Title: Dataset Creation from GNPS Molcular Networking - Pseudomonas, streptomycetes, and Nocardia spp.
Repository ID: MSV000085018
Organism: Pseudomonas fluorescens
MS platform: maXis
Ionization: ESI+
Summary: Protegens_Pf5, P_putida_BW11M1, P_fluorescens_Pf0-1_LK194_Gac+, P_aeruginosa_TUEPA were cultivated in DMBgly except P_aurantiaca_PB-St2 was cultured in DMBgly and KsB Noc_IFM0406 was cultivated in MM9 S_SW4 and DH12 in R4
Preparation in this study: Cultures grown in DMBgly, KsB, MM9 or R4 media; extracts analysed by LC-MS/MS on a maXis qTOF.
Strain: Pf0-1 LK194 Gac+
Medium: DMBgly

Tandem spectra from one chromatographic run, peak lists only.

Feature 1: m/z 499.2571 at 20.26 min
dominant [>50%]: 98.9754; 209.0853; 227.0958. major [20-50%]: 245.1066; 269.1064; 287.1170. minor [5-20%]: 89.0599; 116.9862; 158.9974; 177.0074; 195.0183; 228.0997; 273.0529; 288.0749.

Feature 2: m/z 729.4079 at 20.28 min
dominant [>50%]: 269.1062; 287.1171; 347.1383. major [20-50%]: 158.9971; 177.0077; 305.1276; 329.1274. minor [5-20%]: 98.9756; 195.0179; 209.0853; 227.0959; 270.1102; 348.1418; 499.2588.

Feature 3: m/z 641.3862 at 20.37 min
dominant [>50%]: 86.0965; 256.2274; 284.2226. major [20-50%]: 219.1344; 244.0933. minor [5-20%]: 201.1241; 257.2308; 285.2262; 311.1724; 332.2183; 357.1772; 399.2493; 527.3084; 554.2574.

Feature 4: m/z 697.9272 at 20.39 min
dominant [>50%]: 256.2277. major [20-50%]: 86.0965; 219.1344; 244.0933; 284.2221. minor [5-20%]: 201.1238; 257.2310; 285.2266; 311.1730; 332.2184; 357.1774; 417.1806; 470.2610; 527.3079.

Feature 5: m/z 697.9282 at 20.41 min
dominant [>50%]: 256.2276. major [20-50%]: 86.0964; 219.1342; 244.0928; 284.2223. minor [5-20%]: 201.1239; 257.2305; 285.2255; 311.1720; 332.2179; 357.1778; 417.1785; 470.2618; 527.3073.

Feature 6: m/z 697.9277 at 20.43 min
dominant [>50%]: 256.2277. major [20-50%]: 86.0964; 244.0930; 284.2227. minor [5-20%]: 201.1236; 219.1342; 257.2312; 285.2270; 332.2186; 357.1776; 470.2607; 527.3087; 640.3939; 642.3817.

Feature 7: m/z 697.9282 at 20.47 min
dominant [>50%]: 86.0965; 256.2276; 284.2224. major [20-50%]: 244.0929. minor [5-20%]: 201.1239; 219.1345; 227.2014; 257.2307; 285.2254; 332.2182; 357.1779; 470.2621; 514.3235; 527.3054.

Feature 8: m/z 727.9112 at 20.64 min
dominant [>50%]: 282.2430; 310.2385. major [20-50%]: 86.0965; 244.0934; 283.2466; 311.2406; 553.3249. minor [5-20%]: 219.1336; 227.2011; 357.1779; 366.1706; 425.2645; 442.2929; 666.4100.

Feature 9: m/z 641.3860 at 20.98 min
dominant [>50%]: 256.2276; 284.2226. major [20-50%]: 86.0965; 219.1345; 244.0932; 357.1770. minor [5-20%]: 257.2311; 285.2257; 311.1718; 416.2759; 470.2620; 527.3077; 529.2982; 641.3943.

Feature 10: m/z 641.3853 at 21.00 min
dominant [>50%]: 256.2276; 284.2228. major [20-50%]: 86.0966; 219.1345; 244.0934; 357.1775. minor [5-20%]: 257.2313; 285.2263; 311.1717; 399.2489; 470.2614; 527.3082; 529.2983; 641.3934.

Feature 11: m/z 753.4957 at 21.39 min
dominant [>50%]: 753.4985. trace [<5%]: 86.0973; 89.0600; 116.0708; 133.0853; 277.0601; 329.2102.

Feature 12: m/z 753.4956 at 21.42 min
dominant [>50%]: 753.4982. trace [<5%]: 277.0584.

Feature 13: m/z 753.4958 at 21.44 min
dominant [>50%]: 753.4982. trace [<5%]: 89.0599.

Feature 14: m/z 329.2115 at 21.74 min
dominant [>50%]: 161.0245; 329.2125. major [20-50%]: 160.0169. minor [5-20%]: 83.0102; 86.0964; 111.0419; 310.3105. trace [<5%]: 132.1028; 162.0269; 163.0206; 311.3139.

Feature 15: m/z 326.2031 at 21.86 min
dominant [>50%]: 161.0246. minor [5-20%]: 160.0170; 173.0926; 176.9894; 242.1101; 307.2306. trace [<5%]: 77.0056; 111.0419; 162.0277; 182.0981; 195.0004; 211.0920; 263.2043; 301.1512.

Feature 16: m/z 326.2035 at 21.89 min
dominant [>50%]: 161.0246. minor [5-20%]: 160.0167; 176.9897; 285.1863; 307.2304. trace [<5%]: 111.0419; 162.0280; 173.0928; 190.0326; 195.0003; 242.1101; 263.2045; 301.1514.

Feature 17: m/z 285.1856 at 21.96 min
dominant [>50%]: 285.1869. major [20-50%]: 69.0696; 72.0805; 85.1019; 95.0856; 116.9979; 131.0020; 132.9625; 279.0899; 283.1023. minor [5-20%]: 83.0863; 84.9582; 149.0114; 151.0077.

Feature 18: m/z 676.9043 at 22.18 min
dominant [>50%]: 86.0965; 228.1962; 256.1911. major [20-50%]: 219.1342; 244.0935; 329.2126; 343.1617; 499.2773; 598.3454. minor [5-20%]: 201.1235; 229.1998; 257.1948; 332.2180; 371.2186.

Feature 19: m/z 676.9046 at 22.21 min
dominant [>50%]: 86.0965; 228.1962; 256.1915. major [20-50%]: 219.1343; 244.0931; 343.1621; 499.2766; 598.3459. minor [5-20%]: 201.1239; 229.1997; 257.1949; 332.2184; 371.2182; 599.3486.

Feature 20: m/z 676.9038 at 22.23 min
dominant [>50%]: 86.0965; 228.1963; 256.1911. major [20-50%]: 219.1344; 244.0933; 343.1617; 499.2769; 598.3456. minor [5-20%]: 201.1240; 229.1996; 257.1944; 332.2185; 371.2190; 599.3486.

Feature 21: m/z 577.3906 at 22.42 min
dominant [>50%]: 577.3927. trace [<5%]: 355.1378; 395.1687.

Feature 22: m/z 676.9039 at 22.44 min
dominant [>50%]: 86.0965; 228.1961; 256.1911. major [20-50%]: 205.1187; 244.0929; 357.1773; 499.2768; 612.3616. minor [5-20%]: 201.1235; 229.2000; 257.1943; 318.2022; 371.2174; 388.2454.

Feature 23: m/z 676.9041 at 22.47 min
dominant [>50%]: 86.0965; 228.1962; 256.1909. major [20-50%]: 205.1185; 244.0934; 357.1771; 499.2771; 612.3613. minor [5-20%]: 201.1236; 229.1995; 257.1947; 311.1719; 318.2033; 371.2184.

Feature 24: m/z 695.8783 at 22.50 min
dominant [>50%]: 86.0963; 219.1347; 256.2275; 284.2227. major [20-50%]: 228.1960; 244.0922; 256.1915; 285.2265; 357.1773; 527.3082; 640.3938; 695.8804. minor [5-20%]: 296.1976; 332.2200.

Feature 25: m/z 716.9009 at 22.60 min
dominant [>50%]: 716.9043. major [20-50%]: 660.3608. minor [5-20%]: 86.0965; 256.2278; 284.2221; 517.7824; 518.2850; 575.2960; 660.8633; 661.3641. trace [<5%]: 257.2301; 460.2452; 494.7557; 575.8004.

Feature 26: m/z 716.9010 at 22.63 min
dominant [>50%]: 716.9036. major [20-50%]: 660.3627. minor [5-20%]: 86.0965; 256.2278; 517.7815; 518.2835; 575.2976; 660.8629; 661.3674. trace [<5%]: 284.2222; 460.2459; 461.2399; 518.7533; 575.7980.

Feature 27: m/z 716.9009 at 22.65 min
dominant [>50%]: 716.9045. major [20-50%]: 660.3622; 660.8643. minor [5-20%]: 86.0964; 256.2278; 284.2226; 517.7825; 575.2965; 661.3657. trace [<5%]: 219.1342; 461.2414; 518.2859; 575.7971; 708.3965.

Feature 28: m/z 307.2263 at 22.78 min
dominant [>50%]: 95.0860; 165.1279; 251.1644; 307.2245. major [20-50%]: 77.0054; 85.1016; 89.0595; 109.0648; 166.1300; 191.1427; 261.2214; 262.2256; 275.1536; 289.2167.

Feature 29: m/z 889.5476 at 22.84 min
dominant [>50%]: 889.5504. trace [<5%]: 86.0964; 89.0596; 101.0706; 255.2334; 256.2289; 258.1088; 277.2171; 282.2455; 284.2215; 307.2291; 310.2398; 339.1648; 640.3914.

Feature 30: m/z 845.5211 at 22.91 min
dominant [>50%]: 845.5243. trace [<5%]: 591.5352.
